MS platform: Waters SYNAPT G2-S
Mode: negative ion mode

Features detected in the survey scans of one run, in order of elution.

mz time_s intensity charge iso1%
376.143 156 1.1e3 - -
669.207 156 1.0e3 1 29
421.183 156 7.4e2 - -
416.167 156 6.2e2 - -
445.172 156 4.9e2 - -
204.030 156 4.6e2 - -
180.038 156 4.5e2 - -
266.049 156 4.2e2 - -
262.987 156 3.8e2 - -
263.023 156 2.7e2 - -
317.123 157 2.9e3 - -
349.151 157 2.4e3 - -
289.083 157 2.3e3 - -
337.150 157 1.9e3 - -
417.176 157 1.3e3 - -
216.981 157 1.2e3 - -
373.115 157 7.0e2 - -
269.139 157 5.9e2 - -
169.087 157 4.3e2 - -
253.051 158 3.4e3 - -
461.109 158 2.2e3 - -
590.284 158 1.9e3 1 38
381.066 158 1.2e3 1 28
211.061 158 1.2e3 - -
395.098 158 6.1e2 - -
257.049 158 4.7e2 - -
289.002 158 4.4e2 - -
254.103 158 3.6e2 - -
128.035 158 3.6e2 - -
350.130 158 3.5e2 - -
341.088 158 3.3e2 - -
681.131 158 2.7e2 - -
107.050 159 3.2e3 - -
151.040 159 2.4e3 - -
498.203 159 1.7e3 - -
367.014 159 1.6e3 1 17
264.090 159 1.6e3 - -
477.105 159 1.5e3 - -
431.193 159 1.3e3 - -
225.077 159 1.2e3 - -
377.183 159 1.2e3 - -
343.141 159 1.1e3 - -
199.098 159 8.6e2 - -
447.093 159 7.2e2 - -
261.044 159 4.4e2 - -
259.062 159 4.2e2 - -
461.202 159 3.4e2 - -
209.045 159 2.4e2 - -
405.213 160 4.3e3 1 22
309.145 160 1.3e3 - -
525.162 160 1.2e3 - -
361.115 160 7.4e2 - -
283.119 160 7.2e2 - -
187.007 160 6.4e2 - -
565.121 160 4.6e2 - -
225.089 160 4.5e2 - -
143.072 160 4.2e2 - -
339.036 160 4.0e2 - -
453.107 160 2.6e2 - -
215.092 161 3.1e3 - -
325.093 161 2.8e3 - -
333.156 161 2.4e3 - -
171.102 161 1.8e3 - -
228.124 161 1.7e3 - -
319.140 161 1.4e3 - -
181.087 161 1.3e3 - -
187.097 161 1.2e3 - -
245.139 161 1.0e3 - -
139.040 161 8.7e2 - -
263.090 161 5.9e2 - -
402.044 161 5.8e2 - -
459.151 161 3.6e2 - -
280.974 161 3.4e2 - -
396.171 161 3.2e2 - -
379.198 162 2.0e3 - -
665.173 162 1.8e3 - -
273.171 162 9.6e2 - -
287.056 162 8.0e2 - -
290.107 162 8.0e2 - -
369.118 162 6.5e2 - -
331.176 162 4.1e2 - -
389.180 162 3.1e2 - -
447.187 162 2.6e2 - -
371.134 163 4.0e3 - -
365.085 163 2.5e3 - -
242.013 163 2.3e3 - -
231.124 163 1.0e3 - -
403.104 163 7.0e2 - -
357.119 163 5.7e2 - -
461.243 163 5.4e2 - -
257.140 163 5.2e2 - -
229.108 163 5.0e2 - -
363.162 163 4.7e2 - -
306.138 164 2.4e3 - -
549.162 164 2.3e3 - -
385.113 164 1.6e3 1 32
162.023 164 1.3e3 - -
395.136 164 8.3e2 - -
383.063 164 7.8e2 - -
447.224 164 5.2e2 - -
273.077 164 2.3e2 - -
111.081 165 2.6e3 - -
256.119 165 1.4e3 - -
388.157 165 1.4e3 - -
202.108 165 1.2e3 - -
427.198 165 1.1e3 - -
320.117 165 1.0e3 - -
204.066 165 9.3e2 - -
272.991 165 4.4e2 - -
351.022 165 3.0e2 - -
350.158 165 3.0e2 - -
329.161 165 2.8e2 - -
528.989 165 2.8e2 - -
307.140 167 3.4e3 - -
647.126 167 1.6e3 - -
379.161 167 1.3e3 - -
282.968 167 9.7e2 - -
291.958 167 4.4e2 - -
510.045 167 2.9e2 - -
466.069 168 4.3e3 - -
479.120 168 4.3e3 - -
156.045 168 4.1e3 - -
480.004 168 3.9e3 1 21
446.994 168 2.5e3 1 21
378.158 168 2.0e3 - -
429.178 168 1.9e3 - -
405.176 168 1.5e3 - -
253.058 168 1.2e3 - -
495.977 168 1.0e3 - -
513.014 168 9.3e2 1 32
137.024 168 9.0e2 - -
146.061 168 5.4e2 - -
353.127 168 4.1e2 - -
714.112 168 3.9e2 - -
301.039 168 3.9e2 - -
381.119 168 3.9e2 - -
365.145 168 3.6e2 - -
458.021 168 3.3e2 - -
411.130 168 2.7e2 - -
226.018 168 2.6e2 - -
535.182 169 4.1e3 1 32
195.066 169 1.0e3 - -
261.134 169 9.6e2 - -
612.176 169 7.3e2 - -
439.160 169 6.8e2 - -
136.040 169 6.2e2 - -
270.007 169 4.9e2 - -
462.967 169 4.5e2 - -
367.050 169 2.9e2 - -
124.007 169 2.8e2 - -
212.419 169 2.2e2 - -
255.066 170 3.8e3 1 23
488.156 170 3.5e3 1 22
666.090 170 3.0e3 1 39
677.118 170 2.8e3 1 34
369.097 170 2.2e3 - -
469.054 170 2.0e3 - -
699.102 170 1.6e3 - -
126.092 170 1.0e3 - -
291.135 170 1.0e3 - -
254.103 170 9.0e2 - -
620.155 170 7.7e2 - -
701.170 170 6.0e2 - -
428.045 170 4.9e2 - -
479.160 170 3.9e2 - -
425.011 170 3.6e2 - -
340.188 170 3.6e2 - -
181.014 170 2.5e2 - -
132.045 171 2.6e3 - -
243.123 171 2.5e3 - -
119.050 171 2.2e3 - -
332.117 171 2.1e3 - -
348.148 171 2.1e3 - -
392.138 171 1.4e3 - -
167.035 171 1.2e3 - -
295.131 171 9.1e2 - -
427.071 171 8.7e2 - -
257.012 171 8.4e2 - -
254.982 171 8.4e2 - -
307.176 171 7.0e2 - -
339.034 171 6.5e2 - -
301.165 171 6.1e2 - -
269.139 171 4.1e2 - -
302.035 171 3.5e2 - -
259.155 171 3.2e2 - -
324.969 171 2.6e2 - -
373.151 172 2.1e3 - -
263.150 172 1.7e3 - -
257.102 172 1.4e3 - -
251.103 172 1.1e3 - -
289.038 172 9.9e2 - -
187.133 172 7.4e2 - -
358.198 172 6.3e2 - -
343.141 172 6.2e2 - -
445.207 172 6.1e2 - -
367.142 172 5.5e2 - -
243.033 172 3.9e2 - -
283.155 173 1.7e3 - -
205.107 173 1.5e3 - -
614.191 173 1.2e3 - -
